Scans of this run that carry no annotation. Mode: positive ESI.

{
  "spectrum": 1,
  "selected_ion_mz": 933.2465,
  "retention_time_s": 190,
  "mzs": [317.059,318.062,479.109,771.197,772.200,933.246],
  "intensities": [1.000,0.176,0.165,0.172,0.073,0.108]
}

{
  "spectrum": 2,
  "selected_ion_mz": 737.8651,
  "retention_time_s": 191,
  "mzs": [70.064,120.076,129.098,171.107,213.084,216.092,217.129,230.108,231.111,245.122,287.168,317.056,329.177,346.170,415.178,457.268,535.775,566.768,609.320,609.816,623.313,629.306,664.838,729.355,737.865],
  "intensities": [0.077,0.100,0.093,0.049,0.135,0.099,0.096,1.000,0.148,0.096,0.051,0.271,0.056,0.057,0.043,0.051,0.043,0.059,0.053,0.043,0.058,0.053,0.048,0.043,0.546]
}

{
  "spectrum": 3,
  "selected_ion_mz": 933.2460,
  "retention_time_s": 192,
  "mzs": [317.059,318.062,479.109,480.112,771.197,772.200,933.246],
  "intensities": [1.000,0.191,0.186,0.045,0.183,0.080,0.123]
}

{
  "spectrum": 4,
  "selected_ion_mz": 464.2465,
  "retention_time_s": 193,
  "mzs": [119.047,120.078,129.099,136.072,143.114,147.040,156.072,317.059,318.060],
  "intensities": [0.045,0.089,0.052,0.107,0.107,0.353,0.094,1.000,0.127]
}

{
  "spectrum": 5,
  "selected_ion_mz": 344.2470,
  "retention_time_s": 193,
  "mzs": [70.063,72.079,84.078,86.094,100.108,120.077,129.097,132.097,183.110,183.141,185.159,186.164,199.173,213.154,222.105,231.165,245.179,246.186],
  "intensities": [0.067,0.245,0.079,1.000,0.058,0.108,0.059,0.049,0.059,0.143,0.419,0.112,0.078,0.117,0.074,0.085,0.335,0.052]
}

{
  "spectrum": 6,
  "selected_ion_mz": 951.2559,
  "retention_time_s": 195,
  "mzs": [147.040,148.043,167.030,209.040,210.043,275.085,293.096,294.099,317.059,318.062,335.069,336.072,359.068,479.108,771.196],
  "intensities": [0.766,0.069,0.308,0.519,0.055,0.226,0.712,0.108,0.336,0.058,1.000,0.169,0.041,0.063,0.045]
}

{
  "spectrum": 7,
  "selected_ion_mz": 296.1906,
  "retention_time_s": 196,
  "mzs": [84.080,86.094,103.051,120.077,121.082,129.098,130.099,147.040,148.041,200.133,270.176],
  "intensities": [0.131,0.069,0.185,1.000,0.059,0.654,0.056,0.049,0.069,0.060,0.060]
}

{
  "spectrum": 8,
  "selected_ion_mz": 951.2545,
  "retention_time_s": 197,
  "mzs": [147.040,148.043,167.030,209.039,210.042,213.086,275.085,293.095,294.098,317.059,318.061,331.074,332.078,335.069,336.072,359.070,479.109,771.195],
  "intensities": [0.960,0.083,0.379,0.651,0.077,0.042,0.213,0.754,0.118,0.452,0.059,0.115,0.041,1.000,0.182,0.048,0.071,0.041]
}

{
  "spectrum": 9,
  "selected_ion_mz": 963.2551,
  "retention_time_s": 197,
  "mzs": [147.040,293.096,317.059,318.062,479.108,480.111,801.206,802.209,963.254],
  "intensities": [0.063,0.051,1.000,0.164,0.177,0.043,0.151,0.065,0.099]
}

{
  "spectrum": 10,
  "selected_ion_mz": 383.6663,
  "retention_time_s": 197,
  "mzs": [83.059,84.043,84.079,86.094,93.042,102.050,103.053,110.068,111.074,120.078,121.081,129.099,130.100,136.072,143.078,155.089,166.080,176.115,202.104,213.083,227.101,231.120,232.123,247.128,255.092,258.093,275.119,356.134],
  "intensities": [0.041,0.082,0.102,0.081,0.050,0.089,0.059,1.000,0.058,0.480,0.071,0.163,0.051,0.124,0.056,0.082,0.060,0.243,0.065,0.050,0.135,0.177,0.044,0.103,0.060,0.090,0.093,0.066]
}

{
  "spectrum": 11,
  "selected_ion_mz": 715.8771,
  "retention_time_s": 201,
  "mzs": [86.097,120.079,129.065,129.101,136.075,147.043,157.133,167.031,185.090,185.128,209.046,215.105,243.109,243.134,244.091,293.102,299.167,311.170,314.145,315.130,317.063,331.079,356.190,623.815,624.316,624.806,677.371,715.874],
  "intensities": [0.363,0.127,0.193,0.472,0.128,0.384,1.000,0.121,0.120,0.297,0.138,0.131,0.197,0.113,0.166,0.166,0.154,0.130,0.118,0.167,0.200,0.360,0.138,0.113,0.117,0.148,0.129,0.133]
}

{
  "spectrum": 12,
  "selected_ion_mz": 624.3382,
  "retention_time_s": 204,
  "mzs": [477.987,540.004,558.014,622.027],
  "intensities": [0.042,0.112,0.042,1.000]
}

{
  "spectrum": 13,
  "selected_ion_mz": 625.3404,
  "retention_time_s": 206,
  "mzs": [120.080,129.101,191.116,233.127,261.121,477.986,540.003,558.013,622.026,623.029],
  "intensities": [0.132,0.049,0.043,0.060,0.049,0.048,0.129,0.042,1.000,0.274]
}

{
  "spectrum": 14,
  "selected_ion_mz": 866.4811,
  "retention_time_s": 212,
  "mzs": [129.101,147.043,147.076,317.066,863.468,863.975,864.471,866.483],
  "intensities": [0.013,0.005,0.006,0.006,0.011,0.010,0.009,1.000]
}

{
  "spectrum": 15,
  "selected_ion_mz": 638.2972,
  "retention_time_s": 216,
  "mzs": [123.041,165.052,222.108,223.111,236.124,293.181,294.184,456.242,457.237,458.235,474.252,475.256,638.297],
  "intensities": [0.042,0.041,1.000,0.128,0.087,0.824,0.157,0.848,0.342,0.068,0.853,0.258,0.342]
}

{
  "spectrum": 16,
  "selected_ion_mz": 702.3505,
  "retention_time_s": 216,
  "mzs": [129.100,130.047,147.074,183.146,185.052,202.078,211.141,213.047,229.115,230.073,246.140,276.166,298.136,316.145,326.166,327.126,327.168,363.194,439.247,491.253,502.291,503.295,538.208,555.231,587.817,588.320,588.818,590.319],
  "intensities": [0.504,0.219,0.551,0.594,0.229,0.188,0.192,0.148,0.164,0.745,0.204,0.182,0.131,0.130,1.000,0.334,0.190,0.136,0.136,0.133,0.248,0.124,0.130,0.189,0.605,0.412,0.132,0.144]
}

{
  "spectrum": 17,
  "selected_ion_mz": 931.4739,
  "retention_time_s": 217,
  "mzs": [120.079,147.041,212.100,217.130,219.130,245.124,281.120,299.130,317.061,318.065,346.170,380.190,398.197,415.182,479.109,562.239,616.320,617.320,771.198,772.378,807.912,812.903,813.405,821.910,822.410,865.921,922.466,931.475],
  "intensities": [0.063,0.069,0.069,0.089,0.107,0.092,0.058,0.123,0.756,0.122,0.070,0.063,0.128,0.046,0.119,0.057,0.326,0.113,0.105,0.061,0.054,0.049,0.064,0.114,0.100,0.061,0.061,1.000]
}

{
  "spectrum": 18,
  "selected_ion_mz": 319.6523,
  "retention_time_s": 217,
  "mzs": [84.078,123.042,124.044,165.052,222.108,236.125,293.181],
  "intensities": [0.045,1.000,0.056,0.113,0.328,0.064,0.075]
}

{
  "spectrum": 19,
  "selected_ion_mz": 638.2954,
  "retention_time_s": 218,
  "mzs": [86.095,120.077,129.100,136.071,140.067,159.085,165.051,185.088,186.085,195.073,222.108,223.110,236.124,293.180,294.183,396.222,396.725,456.241,457.235,458.233,474.251,475.253,638.295],
  "intensities": [0.065,0.050,0.143,0.044,0.044,0.043,0.041,0.047,0.048,0.054,1.000,0.138,0.104,0.775,0.132,0.174,0.064,0.758,0.299,0.068,0.771,0.260,0.245]
}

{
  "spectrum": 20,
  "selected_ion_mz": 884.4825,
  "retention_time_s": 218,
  "mzs": [882.468,884.484],
  "intensities": [0.007,1.000]
}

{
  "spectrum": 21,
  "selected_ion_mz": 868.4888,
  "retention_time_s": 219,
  "mzs": [868.489],
  "intensities": [1.000]
}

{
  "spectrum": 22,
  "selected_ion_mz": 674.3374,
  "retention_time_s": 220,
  "mzs": [86.095,129.099,136.072,141.099,143.115,147.073,169.093,187.140,215.135,233.123,245.179,261.118,314.144,318.138,332.153,344.155,360.185,362.164,389.177,405.205,415.191,433.200,434.201,475.246,518.288,528.271,546.281,606.338],
  "intensities": [0.225,0.254,0.652,0.624,0.147,0.197,0.832,0.303,0.249,0.357,0.151,0.402,0.183,0.149,0.519,0.448,0.265,0.700,0.133,0.166,0.632,1.000,0.202,0.179,0.349,0.319,0.320,0.238]
}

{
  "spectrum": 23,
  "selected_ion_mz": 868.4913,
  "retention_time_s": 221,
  "mzs": [185.161,213.156,702.323,866.473,868.491],
  "intensities": [0.006,0.008,0.007,0.009,1.000]
}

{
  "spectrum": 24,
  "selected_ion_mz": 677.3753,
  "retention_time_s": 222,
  "mzs": [86.095,129.099,136.073,141.100,147.041,148.044,159.087,169.094,215.135,216.094,223.057,243.130,246.178,293.097,294.101,299.130,433.199],
  "intensities": [0.074,0.116,0.056,0.049,1.000,0.068,0.041,0.043,0.190,0.058,0.061,0.126,0.052,0.458,0.079,0.045,0.050]
}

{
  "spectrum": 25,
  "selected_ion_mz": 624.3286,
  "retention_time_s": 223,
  "mzs": [120.078,166.083,185.161,253.113,326.166,477.980,539.996,622.018],
  "intensities": [0.053,0.084,0.042,0.072,0.041,0.051,0.114,1.000]
}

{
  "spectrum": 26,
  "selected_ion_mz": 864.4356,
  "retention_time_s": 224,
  "mzs": [110.068,129.100,136.072,145.047,147.040,163.055,185.160,199.104,213.156,214.161,227.097,326.163,326.237,340.181,385.246,556.311,563.218,701.822,702.322,702.822,703.334,758.360,758.860,759.363,792.744,799.397,862.439,864.444],
  "intensities": [0.305,0.224,0.253,0.129,0.141,0.169,0.684,0.256,1.000,0.124,0.543,0.316,0.179,0.124,0.136,0.123,0.298,0.969,0.732,0.417,0.138,0.386,0.272,0.138,0.157,0.144,0.121,0.342]
}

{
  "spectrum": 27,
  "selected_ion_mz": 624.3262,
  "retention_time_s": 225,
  "mzs": [477.979,539.995,622.016],
  "intensities": [0.041,0.107,1.000]
}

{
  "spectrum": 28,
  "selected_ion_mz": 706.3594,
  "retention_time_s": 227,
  "mzs": [86.094,120.078,129.099,136.072,177.051,183.145,185.123,201.119,205.113,213.154,314.166,486.242,486.747,607.304,620.320,627.311,635.820,636.315,655.330,678.841,679.337,679.847,680.096,680.352,692.837,693.340,693.840,706.364],
  "intensities": [0.141,0.268,0.283,0.111,0.184,0.109,0.110,0.101,0.189,0.106,0.099,0.319,0.113,0.131,0.107,0.101,0.207,0.124,0.141,0.256,0.123,0.156,0.119,0.163,1.000,0.660,0.359,0.511]
}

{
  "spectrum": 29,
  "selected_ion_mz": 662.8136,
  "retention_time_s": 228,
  "mzs": [70.065,72.081,84.079,86.094,101.069,102.053,120.079,129.100,136.074,157.129,159.088,173.125,174.128,197.123,201.121,202.078,217.129,230.073,233.160,237.120,244.123,263.134,264.137,274.114,359.113,373.169,430.187,602.233],
  "intensities": [0.074,0.040,0.044,0.160,0.049,0.043,0.170,0.266,0.135,0.054,0.224,0.460,0.072,0.044,0.135,0.093,0.044,0.058,0.044,0.040,0.044,1.000,0.153,0.042,0.058,0.071,0.077,0.100]
}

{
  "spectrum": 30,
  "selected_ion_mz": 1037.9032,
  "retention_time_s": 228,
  "mzs": [110.069,120.078,130.062,136.073,147.042,159.089,175.103,221.099,222.103,233.122,249.094,250.097,261.120,292.137,320.130,435.155,435.218,436.158,987.628,994.126,994.377,1019.146,1019.650,1033.150,1033.394,1033.653,1033.895,1037.904],
  "intensities": [0.137,0.109,0.092,0.082,0.067,0.233,0.121,0.642,0.066,0.066,1.000,0.134,0.065,0.067,0.374,0.813,0.075,0.216,0.066,0.084,0.084,0.073,0.066,0.078,0.111,0.091,0.093,0.704]
}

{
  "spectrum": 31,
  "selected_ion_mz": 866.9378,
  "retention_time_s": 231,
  "mzs": [101.069,104.051,120.079,129.100,130.048,147.074,185.162,235.104,246.141,247.145,260.102,326.168,356.188,357.173,374.199,407.168,494.201,505.237,532.287,570.317,593.269,739.336,744.371,744.873,780.450,793.905,794.408,866.938],
  "intensities": [0.143,0.124,0.241,0.195,0.347,1.000,0.162,0.124,0.875,0.143,0.307,0.133,0.144,0.122,0.221,0.129,0.164,0.122,0.139,0.274,0.152,0.153,0.193,0.161,0.163,0.144,0.154,0.741]
}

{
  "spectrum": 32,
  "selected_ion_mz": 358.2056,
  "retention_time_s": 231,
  "mzs": [83.058,84.078,86.057,86.096,95.058,110.069,111.071,114.053,129.100,143.114,155.089,156.073,166.060,178.133,223.152,224.167,234.122,240.132,251.148,266.159],
  "intensities": [0.043,0.105,0.049,0.331,0.062,1.000,0.043,0.052,0.391,0.207,0.041,0.454,0.141,0.063,0.054,0.058,0.062,0.098,0.120,0.107]
}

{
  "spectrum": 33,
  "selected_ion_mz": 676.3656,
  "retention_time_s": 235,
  "mzs": [86.095,120.079,129.100,130.084,136.073,147.110,183.147,185.162,186.166,199.105,201.120,211.142,213.156,214.160,227.099,228.100,233.150,235.141,260.192,297.180,315.193,326.167,340.181,594.555,594.805,595.057,595.307,604.252],
  "intensities": [0.301,0.074,0.176,0.093,0.543,0.122,0.102,1.000,0.108,0.712,0.220,0.086,0.814,0.140,0.916,0.121,0.184,0.088,0.077,0.133,0.111,0.345,0.105,0.107,0.191,0.134,0.070,0.104]
}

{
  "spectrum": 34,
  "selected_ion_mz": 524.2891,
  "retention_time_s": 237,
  "mzs": [84.081,85.027,86.096,120.078,127.036,129.051,129.098,136.072,147.063,383.322,398.336,399.340,400.345,453.740],
  "intensities": [0.048,0.064,0.048,0.116,0.061,0.095,0.061,0.060,0.076,0.059,1.000,0.317,0.077,0.049]
}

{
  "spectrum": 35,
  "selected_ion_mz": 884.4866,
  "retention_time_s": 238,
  "mzs": [129.052,147.071,253.191,271.204,383.326,882.507,884.488],
  "intensities": [0.027,0.029,0.028,0.018,0.020,0.440,1.000]
}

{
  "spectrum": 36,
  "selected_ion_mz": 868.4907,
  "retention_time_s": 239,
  "mzs": [866.475,868.492],
  "intensities": [0.082,1.000]
}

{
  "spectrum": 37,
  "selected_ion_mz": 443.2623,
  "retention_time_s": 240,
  "mzs": [85.027,398.335,399.339,400.342],
  "intensities": [0.050,1.000,0.314,0.043]
}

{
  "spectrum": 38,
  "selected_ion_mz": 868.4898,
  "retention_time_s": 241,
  "mzs": [866.474,868.490],
  "intensities": [0.008,1.000]
}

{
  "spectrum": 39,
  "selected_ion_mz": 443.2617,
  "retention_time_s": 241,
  "mzs": [85.027,129.051,398.335,399.338,400.341],
  "intensities": [0.057,0.041,1.000,0.306,0.043]
}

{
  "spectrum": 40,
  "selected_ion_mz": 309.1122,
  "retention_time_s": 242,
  "mzs": [71.047,83.048,85.027,97.025,99.041,101.058,111.040,127.037,129.051,147.064,171.066],
  "intensities": [0.130,0.051,1.000,0.111,0.052,0.078,0.138,0.116,0.385,0.170,0.059]
}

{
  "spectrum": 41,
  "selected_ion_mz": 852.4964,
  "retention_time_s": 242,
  "mzs": [850.482,852.498],
  "intensities": [0.013,1.000]
}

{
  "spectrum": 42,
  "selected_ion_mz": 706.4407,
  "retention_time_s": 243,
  "mzs": [706.441],
  "intensities": [1.000]
}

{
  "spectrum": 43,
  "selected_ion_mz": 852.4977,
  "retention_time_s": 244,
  "mzs": [852.499,852.888,852.990],
  "intensities": [1.000,0.029,0.020]
}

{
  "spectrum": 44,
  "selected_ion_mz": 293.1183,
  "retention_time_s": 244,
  "mzs": [71.048,83.048,85.027,87.044,95.048,97.025,97.065,99.043,101.058,109.026,111.041,112.048,113.021,113.056,121.063,123.043,125.055,127.036,129.053,139.038,147.064,151.035,153.051,157.049,171.062,177.051,213.071,239.089],
  "intensities": [0.159,0.401,1.000,0.058,0.091,0.068,0.075,0.149,0.052,0.121,0.712,0.106,0.064,0.065,0.099,0.058,0.078,0.119,0.458,0.089,0.188,0.051,0.710,0.080,0.271,0.066,0.078,0.075]
}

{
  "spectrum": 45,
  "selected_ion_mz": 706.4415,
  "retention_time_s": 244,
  "mzs": [120.079,129.100,136.071,263.136,704.432,706.441],
  "intensities": [0.011,0.007,0.006,0.014,0.010,1.000]
}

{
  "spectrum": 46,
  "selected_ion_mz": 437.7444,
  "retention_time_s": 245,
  "mzs": [85.027,129.053,147.062,398.336,399.340,400.344,437.745],
  "intensities": [0.114,0.103,0.053,1.000,0.245,0.045,0.053]
}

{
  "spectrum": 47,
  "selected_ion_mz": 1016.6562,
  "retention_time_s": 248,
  "mzs": [86.095,120.078,129.100,159.087,171.110,183.146,219.131,226.154,281.120,298.099,299.132,344.155,362.167,367.120,380.191,485.232,616.322,617.320,883.122,883.460,883.797,997.830,998.179,1003.508,1003.844,1004.174,1004.512,1016.656],
  "intensities": [0.224,0.252,0.195,0.338,0.156,0.258,0.426,0.164,0.154,0.199,0.274,0.282,0.193,0.180,0.203,0.149,1.000,0.292,0.363,0.281,0.165,0.172,0.183,0.302,0.320,0.183,0.240,0.193]
}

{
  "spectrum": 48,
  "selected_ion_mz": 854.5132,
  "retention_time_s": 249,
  "mzs": [852.499,854.514],
  "intensities": [1.000,0.801]
}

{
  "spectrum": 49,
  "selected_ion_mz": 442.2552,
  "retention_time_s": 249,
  "mzs": [84.079,85.028,86.095,120.078,129.054,129.098,218.146,244.127,247.141,398.338,399.339,400.344],
  "intensities": [0.096,0.096,0.042,0.129,0.064,0.084,0.045,0.042,0.040,1.000,0.223,0.047]
}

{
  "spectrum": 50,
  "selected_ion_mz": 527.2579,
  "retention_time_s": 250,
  "mzs": [86.095,110.070,120.079,121.081,129.100,166.083,173.125,201.122,217.129,245.126,253.089,326.165,338.179,368.113,385.143,414.183,414.687,422.200,422.699,428.181,453.200,454.703,465.716,470.724,479.711,480.212,514.239,522.251],
  "intensities": [0.079,0.246,1.000,0.086,0.084,0.481,0.338,0.061,0.214,0.122,0.167,0.068,0.155,0.086,0.052,0.051,0.058,0.075,0.060,0.054,0.049,0.054,0.051,0.065,0.073,0.052,0.062,0.093]
}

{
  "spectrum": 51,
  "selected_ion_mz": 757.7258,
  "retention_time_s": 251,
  "mzs": [86.095,110.069,120.079,129.100,145.049,187.142,201.120,205.191,286.134,383.675,490.241,539.781,577.634,577.966,648.323,648.654,648.988,649.327,677.023,682.000,682.338,682.675,719.700,720.035,720.366,751.725,752.055,757.727],
  "intensities": [0.199,0.287,0.097,0.106,0.076,0.057,0.076,0.061,0.061,0.065,0.085,0.077,0.159,0.066,0.226,0.194,0.124,0.062,0.061,0.068,0.114,0.092,0.063,0.074,0.065,0.068,0.058,1.000]
}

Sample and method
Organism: Solanum tuberosum
MS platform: maXis
Preparation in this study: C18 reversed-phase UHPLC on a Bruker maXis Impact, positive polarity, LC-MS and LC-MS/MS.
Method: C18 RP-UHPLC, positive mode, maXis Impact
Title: Food potato 2018
Accession: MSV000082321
